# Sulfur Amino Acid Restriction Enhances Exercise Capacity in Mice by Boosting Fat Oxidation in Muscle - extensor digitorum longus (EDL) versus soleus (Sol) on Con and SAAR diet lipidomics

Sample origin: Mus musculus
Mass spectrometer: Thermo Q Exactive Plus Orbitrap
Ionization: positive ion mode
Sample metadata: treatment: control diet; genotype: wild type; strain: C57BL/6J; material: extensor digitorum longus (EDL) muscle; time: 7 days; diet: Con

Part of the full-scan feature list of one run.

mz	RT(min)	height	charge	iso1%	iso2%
444.391	12.74	4.8e5	-	-	-
430.375	12.74	3.7e5	-	-	-
784.490	12.74	3.0e5	-	-	-
793.496	12.74	2.6e5	-	-	-
698.454	12.76	2.0e6	1	45	10
749.532	12.76	1.7e6	1	40	9
681.428	12.76	1.2e6	1	44	-
771.514	12.76	9.0e5	1	49	-
780.530	12.76	7.9e5	1	51	-
768.532	12.76	6.3e5	-	-	-
798.543	12.76	3.8e5	1	49	-
924.270	12.76	3.3e5	1	87	68
726.485	12.76	3.2e5	1	49	-
561.560	12.76	2.9e5	1	39	-
755.521	12.76	2.3e5	-	-	-
794.568	12.76	2.3e5	1	48	-
866.589	12.76	2.2e5	1	72	-
671.608	12.78	6.5e5	1	43	17
445.403	12.78	4.6e5	-	-	-
750.504	12.78	4.4e5	-	-	-
433.331	12.78	3.8e5	-	-	-
374.305	12.81	5.9e5	1	23	-
933.546	12.81	5.7e5	1	60	-
798.691	12.81	2.9e5	-	-	-
413.362	12.81	2.4e5	-	-	-
663.453	12.81	2.3e5	-	-	-
674.287	12.81	2.2e5	-	-	-
340.357	12.83	2.1e6	1	21	-
742.537	12.83	1.4e6	1	41	11
911.564	12.83	1.3e6	1	52	-
651.534	12.83	1.1e6	1	39	10
880.590	12.83	4.8e5	1	46	-
822.564	12.83	3.4e5	1	64	46
742.480	12.83	2.9e5	1	43	-
718.645	12.83	2.8e5	-	-	-
517.343	12.83	2.3e5	-	-	-
777.839	12.85	2.8e5	1	64	-
852.553	12.88	1.9e6	1	59	18
909.546	12.88	8.0e5	1	48	-
760.490	12.88	6.2e5	1	46	-
836.590	12.88	4.5e5	1	63	22
816.492	12.88	3.5e5	1	51	-
766.537	12.90	4.7e5	1	46	-
779.234	12.90	3.7e5	-	-	-
385.346	12.92	3.6e5	1	39	-
777.612	12.92	3.1e5	-	-	-
776.520	12.95	1.9e6	1	42	-
757.546	12.95	9.8e5	1	14	-
649.401	12.95	6.8e5	1	50	-
355.320	12.95	4.9e5	1	15	-
696.474	12.97	1.8e6	1	39	11
679.448	12.97	7.1e5	1	47	-
768.532	12.97	7.0e5	1	59	-
666.427	12.97	3.2e5	-	-	-
419.315	12.99	1.7e6	1	28	-
366.372	12.99	1.1e6	1	23	-
369.336	12.99	1.0e6	1	24	-
850.534	12.99	9.9e5	1	44	-
794.546	12.99	9.7e5	1	49	-
409.403	12.99	5.2e5	1	31	-
783.548	12.99	4.3e5	-	-	-
750.563	12.99	4.1e5	1	39	-
740.500	12.99	3.8e5	1	64	-
753.496	12.99	3.2e5	-	-	-
389.268	12.99	2.8e5	-	-	-
717.426	12.99	2.8e5	-	-	-
517.388	12.99	2.7e5	-	-	-
812.558	12.99	2.7e5	1	67	-
791.511	12.99	2.6e5	1	49	-
880.507	12.99	2.2e5	-	-	-
816.552	13.02	1.7e6	1	53	13
858.524	13.02	1.3e6	1	48	14
418.331	13.02	5.7e5	1	33	-
792.574	13.02	4.1e5	1	48	-
788.543	13.02	4.1e5	1	57	-
407.351	13.02	4.0e5	-	-	-
489.393	13.02	3.6e5	1	21	-
603.534	13.02	2.8e5	1	41	-
493.388	13.02	2.6e5	-	-	-
721.584	13.02	2.4e5	1	51	-
930.605	13.04	1.0e6	1	60	19
812.541	13.04	5.4e5	1	53	-
676.302	13.04	3.5e5	1	30	-
653.550	13.04	3.4e5	1	41	-
740.519	13.04	3.0e5	1	40	-
913.579	13.04	3.0e5	-	-	-
491.482	13.04	2.2e5	-	-	-
764.759	13.06	1.3e6	1	55	-
738.744	13.06	1.2e6	1	58	14
752.759	13.06	1.2e6	1	59	17
723.707	13.06	5.1e5	1	44	-
766.776	13.06	4.5e5	1	62	-
782.771	13.06	3.9e5	1	60	-
710.712	13.06	3.6e5	-	-	-
610.576	13.06	2.7e5	1	41	-
647.642	13.08	4.0e5	1	48	-
921.668	13.08	2.8e5	-	-	-
809.586	13.08	2.2e5	-	-	-
725.556	13.11	2.1e6	1	44	11
613.271	13.11	1.6e6	1	26	-
803.825	13.11	5.8e5	1	65	17
862.605	13.11	5.5e5	1	44	-
644.467	13.11	3.2e5	1	56	-
808.563	13.13	1.2e6	1	18	-
810.504	13.13	1.2e6	1	55	22
842.508	13.13	6.4e5	1	51	-
805.274	13.13	4.8e5	1	47	-
837.572	13.13	2.6e5	1	58	-
783.562	13.15	1.8e6	1	12	-
688.490	13.15	5.0e5	1	48	-
906.606	13.15	4.7e5	1	80	-
828.537	13.18	4.6e5	-	-	-
834.562	13.18	3.0e5	1	57	-
851.589	13.18	2.7e5	-	-	-
808.485	13.18	2.6e5	1	52	-
805.291	13.18	2.5e5	1	41	-
629.550	13.18	2.4e5	1	49	-
730.681	13.20	2.0e6	1	48	13
743.676	13.20	1.9e6	1	46	10
786.744	13.20	1.4e6	1	55	13
384.325	13.20	6.1e5	1	31	-
781.691	13.20	4.5e5	1	42	-
386.341	13.20	3.3e5	-	-	-
830.732	13.20	3.2e5	1	47	-
744.697	13.20	3.0e5	1	50	-
716.664	13.20	2.5e5	1	41	-
844.748	13.20	2.2e5	1	66	-
447.346	13.22	9.1e5	1	27	-
723.578	13.22	7.3e5	1	59	-
767.675	13.22	4.1e5	1	47	-
712.489	13.22	2.3e5	1	44	-
802.739	13.25	9.6e5	1	56	19
553.389	13.25	5.1e5	1	45	-
411.382	13.25	3.8e5	1	35	-
705.942	13.25	3.8e5	1	41	-
618.512	13.25	3.7e5	1	36	-
491.481	13.25	2.3e5	-	-	-
707.140	13.27	4.9e5	1	47	-
744.493	13.27	4.7e5	1	48	-
630.512	13.27	4.2e5	1	34	-
850.557	13.27	3.3e5	1	53	-
764.589	13.27	3.2e5	1	42	-
717.527	13.27	3.0e5	-	-	-
839.562	13.27	2.9e5	-	-	-
383.351	13.27	2.7e5	-	-	-
774.506	13.27	2.6e5	1	62	-
725.606	13.27	2.2e5	-	-	-
867.584	13.29	7.3e5	1	57	18
894.599	13.29	3.4e5	1	50	-
369.335	13.29	2.8e5	-	-	-
757.221	13.29	2.6e5	-	-	-
705.929	13.29	2.3e5	-	-	-
900.550	13.32	3.4e5	1	64	-
794.508	13.32	3.0e5	1	41	-
742.537	13.32	2.7e5	2	48	-
609.592	13.32	2.5e5	-	-	-
679.448	13.34	1.3e6	1	44	14
814.534	13.34	1.2e6	1	55	-
784.487	13.36	1.0e6	1	44	-
766.535	13.36	5.1e5	1	57	-
381.336	13.36	2.8e5	1	17	-
714.506	13.38	1.3e6	1	46	11
876.549	13.38	4.5e5	1	59	-
790.536	13.38	3.4e5	-	-	-
621.486	13.38	2.5e5	1	51	-
738.506	13.41	1.9e6	1	49	-
831.335	13.41	4.6e5	1	50	-
519.513	13.41	4.5e5	1	45	-
868.525	13.41	3.4e5	1	57	-
888.622	13.41	2.7e5	-	-	-
608.597	13.43	4.7e5	-	-	-
764.556	13.43	2.6e5	-	-	-
829.812	13.45	3.6e5	1	60	-
491.409	13.48	6.5e5	1	41	-
524.373	13.48	3.7e5	1	50	-
734.197	13.48	2.4e5	-	-	-
647.421	13.50	1.1e6	1	42	12
731.921	13.50	7.9e5	1	40	12
416.388	13.50	3.1e5	1	35	-
609.600	13.50	2.3e5	-	-	-
538.555	13.52	1.7e6	1	36	7
521.529	13.52	1.2e6	1	40	-
489.441	13.52	2.8e5	-	-	-
412.318	13.52	2.3e5	1	27	-
733.187	13.55	1.0e6	1	42	12
790.557	13.55	7.9e5	1	50	-
731.913	13.55	6.9e5	1	51	14
664.489	13.55	4.2e5	1	27	-
743.540	13.57	5.3e5	2	79	-
849.668	13.57	3.9e5	1	50	-
649.402	13.57	3.4e5	1	45	-
841.552	13.57	3.2e5	-	-	-
731.931	13.59	4.4e5	-	-	-
750.504	13.62	1.3e6	1	44	16
770.509	13.62	1.0e6	1	51	15
790.606	13.62	4.3e5	1	56	-
902.565	13.62	2.8e5	1	72	-
342.336	13.62	2.2e5	-	-	-
699.639	13.64	7.0e5	1	37	-
445.367	13.64	6.9e5	1	39	-
